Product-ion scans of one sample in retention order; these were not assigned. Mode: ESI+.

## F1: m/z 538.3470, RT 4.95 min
337.252 999
484.304 724
148.059 522
319.241 395
485.307 295
130.048 242
227.142 228
338.256 201
209.132 199
213.162 156

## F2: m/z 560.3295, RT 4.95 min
413.267 999
542.312 553
431.274 319
142.937 288
515.218 250
543.316 248
170.042 211
152.031 206
343.115 165
430.181 136

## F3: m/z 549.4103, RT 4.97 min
504.266 999
158.090 403
411.214 380
531.386 363
496.352 345
547.380 285
429.247 265
505.268 213
149.132 207
175.146 204

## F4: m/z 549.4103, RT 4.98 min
355.264 999
393.212 858
504.265 815
429.232 696
213.965 552
195.955 508
411.222 478
547.355 460
491.182 420
145.097 329

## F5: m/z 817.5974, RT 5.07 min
373.272 999
355.262 809
374.276 284
356.265 214
337.251 57
375.280 37
391.284 30

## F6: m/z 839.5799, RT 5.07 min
431.276 999
432.280 267
449.288 118
373.274 47
433.285 35
355.262 33
450.291 32

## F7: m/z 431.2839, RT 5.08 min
411.220 999
429.232 941
393.211 649
355.262 523
412.226 396
247.171 268
356.266 231
211.148 186
394.213 166
107.084 159

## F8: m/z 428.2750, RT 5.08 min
355.261 999
373.272 513
411.222 352
356.265 329
247.167 266
374.278 122
245.153 97
107.085 97
161.131 83
338.253 81

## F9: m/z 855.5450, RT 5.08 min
447.270 999
483.268 311
448.269 274
837.521 176
465.249 169
373.272 167
355.258 157
435.246 127
453.265 122
651.394 119

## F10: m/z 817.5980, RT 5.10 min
373.273 999
355.262 755
374.278 297
356.266 175
337.251 64
375.281 45
247.172 32

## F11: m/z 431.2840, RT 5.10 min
429.235 999
355.261 991
411.220 951
412.223 745
356.265 517
393.209 517
394.210 482
161.133 473
131.001 351
107.083 342

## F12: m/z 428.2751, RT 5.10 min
355.262 999
373.272 413
353.246 277
247.162 188
354.251 180
411.218 177
374.273 140
356.260 133
173.134 100
412.227 100

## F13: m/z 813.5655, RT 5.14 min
353.246 999
389.268 656
371.257 473
354.250 262
335.236 209
390.271 169
372.260 143
271.168 118
355.259 114
373.271 72

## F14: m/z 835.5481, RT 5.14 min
429.261 999
430.265 268
447.271 251
431.271 65
448.276 64
426.252 38
353.247 35

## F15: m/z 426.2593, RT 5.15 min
353.246 999
371.257 412
335.237 395
354.250 276
372.261 134
408.243 106
317.225 102
399.235 97
417.245 91
336.242 91

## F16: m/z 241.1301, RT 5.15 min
214.110 999
223.114 495
205.103 416
232.123 397
105.070 368
199.065 344
164.082 307
182.094 303
155.081 283
93.069 281

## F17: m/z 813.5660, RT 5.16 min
353.247 999
389.268 626
371.257 462
354.250 259
335.235 224
390.271 172
372.261 137
271.168 108
407.277 75
245.153 74

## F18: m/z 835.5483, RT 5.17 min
429.261 999
430.264 252
447.271 190
448.275 62
431.269 52

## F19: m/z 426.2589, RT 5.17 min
353.246 999
371.257 483
335.237 429
354.251 312
271.168 144
408.239 118
409.201 118
399.236 117
317.225 115
389.270 112

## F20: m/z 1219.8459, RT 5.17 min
813.551 999
814.554 523
389.268 478
407.279 288
815.561 144
353.247 143
390.272 115
371.260 97
795.545 83
408.285 75

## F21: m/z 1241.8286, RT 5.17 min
835.532 999
836.537 544
429.260 289
837.541 152
430.263 84
838.542 40
447.271 36

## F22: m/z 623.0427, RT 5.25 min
540.006 999
477.991 315
558.020 309
475.996 224
455.990 209
393.969 152
415.970 107
541.013 102
413.976 89
331.955 71

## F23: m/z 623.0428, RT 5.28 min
540.005 999
477.989 394
558.017 331
475.994 205
455.987 197
393.969 194
413.976 132
415.971 120
541.007 118
351.960 84

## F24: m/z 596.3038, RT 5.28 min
594.345 999
511.200 238
413.258 222
529.205 203
337.255 184
578.292 184
594.265 182
279.164 168
82.946 163
144.913 158

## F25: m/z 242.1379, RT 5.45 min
224.123 999
107.084 697
215.119 551
233.129 471
206.114 452
97.967 450
177.083 405
131.084 374
95.085 362
170.076 345

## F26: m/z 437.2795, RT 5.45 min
355.262 999
409.179 286
427.191 261
356.261 174
428.199 109
434.283 104
407.162 88
259.169 45
410.188 44
337.249 43

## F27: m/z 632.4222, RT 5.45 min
355.262 999
373.273 422
356.266 260
374.278 120
465.251 94
428.267 55
632.413 55
437.272 50
428.769 48
447.242 47

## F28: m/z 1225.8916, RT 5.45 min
817.583 999
818.587 546
373.273 291
819.590 145
799.573 105
374.276 79
355.263 69
800.576 57
391.284 45

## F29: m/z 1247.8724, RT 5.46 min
839.566 999
840.569 512
431.276 223
841.571 157
817.584 69
818.588 63
632.411 54
855.528 50
432.281 49
632.914 38

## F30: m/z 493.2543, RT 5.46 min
465.253 999
447.241 686
448.247 249
466.259 212
429.233 161
483.262 155
431.274 137
411.218 135
417.235 105
430.235 92

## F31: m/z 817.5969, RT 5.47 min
355.263 999
373.273 996
356.266 328
374.277 298
337.252 47
391.284 44
357.269 41
375.279 38

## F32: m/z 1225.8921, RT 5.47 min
817.584 999
818.587 537
373.273 407
819.590 145
799.573 126
355.263 105
374.277 100
800.577 62
391.284 58
781.562 30

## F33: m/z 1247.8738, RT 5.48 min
839.565 999
840.569 529
431.277 238
841.571 140
817.585 61
818.588 57
432.281 53
855.530 48
632.412 43
632.913 38

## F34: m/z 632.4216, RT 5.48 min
355.263 999
373.273 444
356.266 293
374.277 127
465.253 115
428.268 75
447.243 57
431.276 52
410.255 47
437.271 46

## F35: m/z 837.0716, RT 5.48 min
431.276 999
432.280 199
373.273 130
632.411 126
426.321 116
632.913 95
429.260 75
817.583 67
449.288 59
355.262 51

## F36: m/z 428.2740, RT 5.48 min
355.262 999
356.266 258
373.272 63
245.153 44
357.270 37
337.252 31

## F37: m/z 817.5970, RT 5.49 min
355.262 999
373.273 913
374.277 253
356.266 250
337.252 39
391.283 38
357.268 33
375.280 32

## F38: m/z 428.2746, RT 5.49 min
355.262 999
356.265 250
373.273 59
245.152 43
357.267 36
337.251 34

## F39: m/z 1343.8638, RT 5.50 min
839.565 999
840.568 536
841.572 148
431.278 32

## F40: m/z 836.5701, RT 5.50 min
431.276 999
426.320 203
432.279 181
373.273 142
817.582 112
632.411 110
429.260 109
632.913 83
818.587 59
449.287 54

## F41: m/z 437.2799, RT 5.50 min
355.263 999
409.182 252
356.266 245
434.287 180
427.186 178
410.189 93
161.131 92
408.171 84
435.298 75
426.215 67

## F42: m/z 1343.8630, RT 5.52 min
839.565 999
840.567 550
841.569 151
431.277 45

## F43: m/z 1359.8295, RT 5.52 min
855.531 999
856.531 648
857.538 169
1263.809 157
1264.821 142
1265.821 69
853.523 63
854.525 50
914.485 46
913.491 42

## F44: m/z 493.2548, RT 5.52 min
465.251 999
447.241 907
466.252 315
429.226 236
490.323 183
448.246 182
411.222 180
431.278 165
355.262 144
483.260 136

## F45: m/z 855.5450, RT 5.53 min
447.245 999
465.248 894
373.277 585
853.502 543
417.331 386
463.238 342
432.281 334
483.262 295
399.329 286
448.263 255

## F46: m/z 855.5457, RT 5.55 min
465.248 999
432.306 818
417.329 721
373.269 672
447.251 618
435.245 502
450.320 485
651.891 472
805.518 436
445.219 424

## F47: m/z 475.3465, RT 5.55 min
355.261 999
465.251 600
447.239 438
431.274 287
432.278 238
466.256 185
437.243 131
472.300 113
356.265 111
430.236 93

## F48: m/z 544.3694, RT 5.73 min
162.111 999
413.267 688
201.171 311
526.342 272
455.059 259

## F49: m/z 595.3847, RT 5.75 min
188.069 999
205.096 991
337.253 900
541.344 684
542.343 348
319.239 288
180.100 287
338.253 287
159.090 247
555.264 193

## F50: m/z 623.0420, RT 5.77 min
540.006 999
477.988 324
558.016 244
475.993 212
455.984 155
393.971 134
415.971 127
413.976 117
331.951 112
541.003 88

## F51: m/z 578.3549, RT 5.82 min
413.268 999
142.939 386
395.220 376
414.267 372
560.337 367
576.324 267
172.940 164
551.196 162
429.237 160
539.330 144

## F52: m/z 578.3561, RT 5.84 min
413.232 999
413.269 889
142.939 683
395.227 683
576.329 507
414.239 441
494.196 426

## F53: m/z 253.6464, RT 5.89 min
224.123 999
215.118 464
206.113 199
233.129 155
197.108 126
187.104 114
178.099 113
196.110 108
159.115 104
205.116 80

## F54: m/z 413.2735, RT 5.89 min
411.217 999
355.261 758
356.264 439
173.130 363
357.271 341
395.217 337
338.257 330
319.238 328
147.116 317
337.245 306

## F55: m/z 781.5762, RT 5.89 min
373.273 999
355.262 847
391.284 589
374.277 257
356.264 190
392.287 183
337.252 144
357.273 91
338.255 50
375.276 44

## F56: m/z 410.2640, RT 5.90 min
355.261 999
337.251 424
373.271 265
356.264 250
338.257 145
357.271 87
175.149 74
207.137 70
181.121 69
392.749 67

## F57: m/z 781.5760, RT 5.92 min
373.271 999
355.263 756
391.283 729
374.277 337
356.267 323
392.283 179
337.249 175
357.282 159
338.258 72
375.281 58

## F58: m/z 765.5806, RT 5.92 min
357.279 999
373.274 543
355.262 455
391.282 219
358.280 191
374.274 154
392.285 126
337.252 100
356.268 94
207.135 47

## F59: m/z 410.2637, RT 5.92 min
355.260 999
337.249 265
373.270 212
357.278 177
374.276 125
356.285 122
213.159 102
147.114 98
253.195 92
95.085 88

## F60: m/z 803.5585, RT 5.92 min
413.266 999
414.271 256
415.276 186
355.269 64
416.282 60
431.283 32

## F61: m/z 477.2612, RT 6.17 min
449.257 999
431.247 721
450.259 307
413.237 301
432.248 222
395.224 157
467.267 141
414.240 89
468.270 51
433.256 48

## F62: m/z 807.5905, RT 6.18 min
415.281 999
357.279 333
416.285 298
433.292 204
358.282 93
449.257 64
434.295 51
417.288 42
805.528 39

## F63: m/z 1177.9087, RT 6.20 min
357.278 999
375.289 365
358.282 259
785.593 210
786.596 113
376.292 93
393.300 78
359.285 38
749.572 37

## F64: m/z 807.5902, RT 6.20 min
415.281 999
357.278 341
416.285 267
433.292 213
358.280 114
434.295 58
449.257 55
805.527 43
417.288 41

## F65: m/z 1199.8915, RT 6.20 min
415.281 999
807.575 355
416.285 271
433.292 193
808.578 182
357.278 88
611.427 63
809.582 58
434.295 53
611.929 48

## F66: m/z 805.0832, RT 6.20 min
415.281 999
357.278 378
433.292 207
416.286 195
358.281 103
434.297 38
787.520 30

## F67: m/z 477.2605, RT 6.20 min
449.257 999
431.247 732
450.259 242
413.237 224
432.252 196
467.267 173
395.226 124
414.239 66
468.272 49
451.263 40

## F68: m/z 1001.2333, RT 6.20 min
357.278 999
611.427 470
611.926 373
358.281 322
804.564 302
796.063 266
805.068 258
795.560 253
805.539 249
415.282 240

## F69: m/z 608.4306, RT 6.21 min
357.278 999
449.258 354
358.282 267
431.244 137
450.261 88
467.266 86
415.282 68
451.262 46
359.283 40
339.272 33

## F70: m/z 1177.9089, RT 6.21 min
357.278 999
375.289 305
358.282 280
785.594 124
376.292 78
393.300 74
786.596 73
359.282 32

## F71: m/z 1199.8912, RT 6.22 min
415.282 999
807.574 320
416.285 243
433.295 190
808.576 149
434.294 86
809.584 46
357.286 35
417.288 34

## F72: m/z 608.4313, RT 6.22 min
357.278 999
449.259 277
358.281 208
415.281 129
431.249 118
450.266 74
467.266 55
359.286 45
189.162 36
567.217 36

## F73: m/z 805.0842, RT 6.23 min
415.282 999
416.286 221
433.292 211
357.278 151
434.295 39

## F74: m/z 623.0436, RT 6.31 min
540.007 999
477.989 349
558.016 310
475.992 164
455.987 142
393.971 137
413.979 116
541.007 96
415.973 84
331.952 79

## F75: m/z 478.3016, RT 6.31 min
306.279 999
449.255 480
431.246 269
307.281 200
413.236 130
467.271 93
450.261 85
414.236 38
432.245 35
395.236 32

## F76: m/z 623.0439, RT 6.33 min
540.006 999
477.989 414
558.016 366
455.989 231
475.993 193
415.972 163
393.969 138
413.975 119
541.005 104
331.950 96

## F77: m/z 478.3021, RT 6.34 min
306.278 999
307.279 230
449.260 199
431.246 130
447.241 110
467.266 85
448.246 50
308.286 43
93.069 43
450.258 41

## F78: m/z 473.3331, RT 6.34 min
447.242 999
306.277 347
449.257 286
430.240 233
471.290 165
448.242 157
453.352 149
450.267 143
429.222 135
431.241 118

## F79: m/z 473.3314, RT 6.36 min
447.240 999
429.229 449
448.245 248
430.236 166
413.231 75
449.259 75
306.276 71
453.351 57
407.119 54
447.189 49

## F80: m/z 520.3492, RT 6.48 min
184.072 999
104.106 307
520.342 152
185.078 95
166.084 70
502.329 69
258.107 68
136.919 62
475.314 51
449.251 49

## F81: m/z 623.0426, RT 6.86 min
540.005 999
477.988 333
558.016 302
475.995 253
393.971 166
455.984 166
415.971 136
413.975 103
541.007 87
289.943 67

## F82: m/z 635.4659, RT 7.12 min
355.215 999
337.204 341
356.222 186
338.209 82
319.190 78
373.227 68
245.114 48
357.210 43

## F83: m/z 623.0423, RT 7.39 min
623.034 999
540.006 847
477.990 284
558.017 263
475.991 168
455.985 149
393.969 122
413.978 107
415.973 97
289.941 71

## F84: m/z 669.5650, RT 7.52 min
346.270 999
347.276 272
345.237 199

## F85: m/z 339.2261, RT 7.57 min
321.209 999
322.213 361
97.968 165
56.966 160
121.102 116
137.026 116
225.043 116
217.071 104

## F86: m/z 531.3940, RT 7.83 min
531.389 999
194.934 68
261.088 54
430.321 53

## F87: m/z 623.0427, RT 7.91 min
623.033 999
540.006 964
477.990 278
558.016 270
475.992 193
393.971 128
455.988 127
541.005 112
415.971 80
289.944 78

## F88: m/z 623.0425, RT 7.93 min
540.005 999
477.988 315
558.017 306
393.971 193
475.993 189
455.988 172
415.970 162
541.013 129
413.975 114
331.952 82

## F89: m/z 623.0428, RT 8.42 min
540.006 999
477.987 417
558.016 347
475.994 226
393.972 185
455.989 169
415.971 137
413.979 116
351.959 105
541.005 102

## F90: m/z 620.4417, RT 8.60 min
540.005 999
477.988 374
558.018 277
393.970 217
475.992 197
415.971 156
413.974 134
455.989 131
541.010 72
478.989 60

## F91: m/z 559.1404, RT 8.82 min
184.891 999
226.949 895
80.948 746
301.064 689

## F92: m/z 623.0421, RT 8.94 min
540.005 999
477.989 346
558.016 286
475.992 166
415.973 165
455.985 133
393.970 109
413.977 97
541.009 88
351.957 57

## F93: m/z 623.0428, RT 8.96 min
540.006 999
558.017 355
477.990 319
393.971 166
413.974 141
415.971 141
541.011 138
475.991 129
455.988 110
331.955 68

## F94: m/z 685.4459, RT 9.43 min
683.423 999
355.258 802
357.233 762
455.307 749

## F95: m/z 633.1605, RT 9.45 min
357.075 999
301.056 871
299.057 783
287.008 774
223.062 725
631.333 686
307.143 676
225.051 666
259.239 656
629.472 578

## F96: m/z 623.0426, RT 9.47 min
540.004 999
477.991 364
558.017 331
393.967 244
455.987 206
475.992 188
541.012 162
413.981 149
415.972 128
457.986 79

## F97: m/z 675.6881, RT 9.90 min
338.341 999
321.316 333
339.346 254
303.300 130
111.115 67
265.249 60
226.215 56
83.084 51
170.152 50
282.279 50

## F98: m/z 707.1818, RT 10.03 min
357.065 999
223.059 748
359.025 654
356.063 633
299.056 582
355.064 561
430.092 546
551.339 532
342.015 489
198.858 460

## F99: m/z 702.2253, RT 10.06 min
355.070 999
371.100 512
429.092 502
356.067 391
359.029 369
223.062 351
357.064 229
299.066 216
281.052 206
373.087 160

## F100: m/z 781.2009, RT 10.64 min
357.062 999
356.071 920
355.067 763
299.060 727
372.102 586
282.077 361
359.026 350
223.074 340
284.815 340
282.051 324

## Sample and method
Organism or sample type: Homo sapiens
Acquired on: maXis
Preparation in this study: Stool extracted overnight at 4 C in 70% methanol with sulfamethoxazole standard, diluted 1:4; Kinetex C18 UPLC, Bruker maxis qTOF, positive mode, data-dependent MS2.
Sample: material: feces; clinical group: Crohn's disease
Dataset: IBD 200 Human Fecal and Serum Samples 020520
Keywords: human, fecal, IBD
